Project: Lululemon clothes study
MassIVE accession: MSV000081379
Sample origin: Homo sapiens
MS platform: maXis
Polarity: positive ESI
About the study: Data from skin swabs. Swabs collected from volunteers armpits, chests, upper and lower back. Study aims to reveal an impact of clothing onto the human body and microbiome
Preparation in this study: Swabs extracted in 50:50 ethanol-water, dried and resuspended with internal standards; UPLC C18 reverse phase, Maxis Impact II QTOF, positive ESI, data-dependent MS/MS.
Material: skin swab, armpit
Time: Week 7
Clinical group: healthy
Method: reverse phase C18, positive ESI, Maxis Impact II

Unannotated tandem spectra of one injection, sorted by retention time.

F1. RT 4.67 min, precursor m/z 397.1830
| m/z | rel. int. |
|---|---|
| 133.087 | 10 |
| 143.033 | 11 |
| 162.013 | 10 |
| 207.144 | 11 |
| 209.092 | 9 |
| 215.037 | 10 |
| 218.891 | 11 |
| 273.100 | 10 |
| 337.085 | 10 |
| 338.176 | 9 |
| 355.104 | 19 |
| 379.256 | 9 |
| 382.254 | 12 |
| 397.184 | 100 |

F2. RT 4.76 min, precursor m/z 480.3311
| m/z | rel. int. |
|---|---|
| 129.072 | 7 |
| 133.098 | 8 |
| 135.116 | 7 |
| 145.108 | 7 |
| 175.110 | 7 |
| 201.112 | 7 |
| 211.135 | 8 |
| 233.195 | 8 |
| 276.050 | 10 |
| 289.154 | 9 |
| 325.152 | 8 |
| 339.224 | 8 |
| 443.259 | 8 |
| 480.333 | 100 |

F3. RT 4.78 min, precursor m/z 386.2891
| m/z | rel. int. |
|---|---|
| 85.032 | 33 |
| 95.093 | 21 |
| 97.088 | 15 |
| 109.102 | 15 |
| 183.172 | 18 |
| 203.125 | 16 |
| 209.189 | 16 |
| 219.082 | 20 |
| 251.145 | 16 |
| 258.965 | 20 |
| 284.215 | 31 |
| 343.023 | 18 |
| 361.368 | 16 |
| 386.293 | 100 |

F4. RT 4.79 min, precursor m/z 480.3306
| m/z | rel. int. |
|---|---|
| 129.072 | 11 |
| 158.100 | 12 |
| 192.044 | 11 |
| 215.145 | 14 |
| 217.053 | 12 |
| 225.041 | 11 |
| 229.102 | 17 |
| 297.925 | 11 |
| 301.209 | 11 |
| 316.056 | 14 |
| 340.185 | 11 |
| 374.963 | 11 |
| 478.237 | 14 |
| 480.334 | 100 |

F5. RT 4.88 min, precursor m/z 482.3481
| m/z | rel. int. |
|---|---|
| 85.030 | 15 |
| 97.063 | 21 |
| 145.050 | 23 |
| 147.116 | 13 |
| 155.072 | 16 |
| 165.084 | 15 |
| 185.130 | 37 |
| 207.138 | 18 |
| 233.143 | 14 |
| 252.108 | 15 |
| 272.261 | 14 |
| 286.079 | 14 |
| 388.900 | 21 |
| 482.345 | 100 |

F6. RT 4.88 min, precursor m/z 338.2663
| m/z | rel. int. |
|---|---|
| 101.060 | 17 |
| 113.099 | 19 |
| 175.103 | 17 |
| 175.143 | 15 |
| 183.036 | 17 |
| 222.886 | 22 |
| 263.077 | 18 |
| 272.100 | 20 |
| 283.170 | 20 |
| 291.215 | 16 |
| 298.093 | 14 |
| 299.105 | 18 |
| 326.108 | 24 |
| 338.267 | 100 |

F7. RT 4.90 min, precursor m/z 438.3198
| m/z | rel. int. |
|---|---|
| 85.029 | 5 |
| 99.080 | 8 |
| 105.065 | 5 |
| 161.129 | 13 |
| 163.117 | 5 |
| 167.143 | 5 |
| 179.144 | 5 |
| 181.163 | 5 |
| 361.220 | 5 |
| 363.210 | 5 |
| 366.893 | 5 |
| 419.286 | 5 |
| 436.295 | 8 |
| 438.320 | 100 |

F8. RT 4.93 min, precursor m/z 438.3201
| m/z | rel. int. |
|---|---|
| 85.029 | 6 |
| 93.071 | 8 |
| 119.082 | 6 |
| 145.099 | 7 |
| 151.113 | 6 |
| 159.118 | 9 |
| 165.166 | 7 |
| 179.145 | 12 |
| 189.129 | 6 |
| 277.213 | 11 |
| 327.876 | 8 |
| 398.402 | 8 |
| 406.376 | 6 |
| 438.322 | 100 |

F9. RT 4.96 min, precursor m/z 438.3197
| m/z | rel. int. |
|---|---|
| 99.079 | 19 |
| 121.055 | 9 |
| 132.092 | 9 |
| 139.040 | 9 |
| 143.090 | 9 |
| 163.111 | 15 |
| 179.143 | 9 |
| 183.085 | 13 |
| 187.122 | 10 |
| 257.826 | 11 |
| 368.662 | 9 |
| 407.162 | 11 |
| 422.335 | 10 |
| 438.322 | 100 |

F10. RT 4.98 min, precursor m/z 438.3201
| m/z | rel. int. |
|---|---|
| 95.076 | 8 |
| 119.087 | 6 |
| 121.108 | 8 |
| 139.042 | 9 |
| 161.135 | 8 |
| 179.148 | 6 |
| 259.211 | 7 |
| 321.950 | 8 |
| 350.398 | 6 |
| 389.453 | 6 |
| 407.173 | 8 |
| 409.155 | 9 |
| 410.175 | 6 |
| 438.320 | 100 |

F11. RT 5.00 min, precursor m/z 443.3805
| m/z | rel. int. |
|---|---|
| 129.067 | 25 |
| 191.144 | 24 |
| 219.100 | 26 |
| 233.159 | 24 |
| 251.072 | 24 |
| 268.260 | 27 |
| 312.117 | 24 |
| 338.300 | 33 |
| 340.284 | 26 |
| 340.318 | 100 |
| 341.323 | 30 |
| 354.184 | 41 |
| 407.296 | 25 |
| 443.380 | 60 |

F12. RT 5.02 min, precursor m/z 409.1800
| m/z | rel. int. |
|---|---|
| 104.025 | 13 |
| 106.022 | 4 |
| 118.021 | 3 |
| 118.042 | 100 |
| 119.044 | 6 |
| 120.038 | 11 |
| 146.051 | 3 |
| 147.081 | 4 |
| 183.141 | 3 |
| 191.117 | 4 |
| 306.161 | 25 |
| 307.169 | 10 |
| 308.158 | 5 |
| 409.180 | 33 |
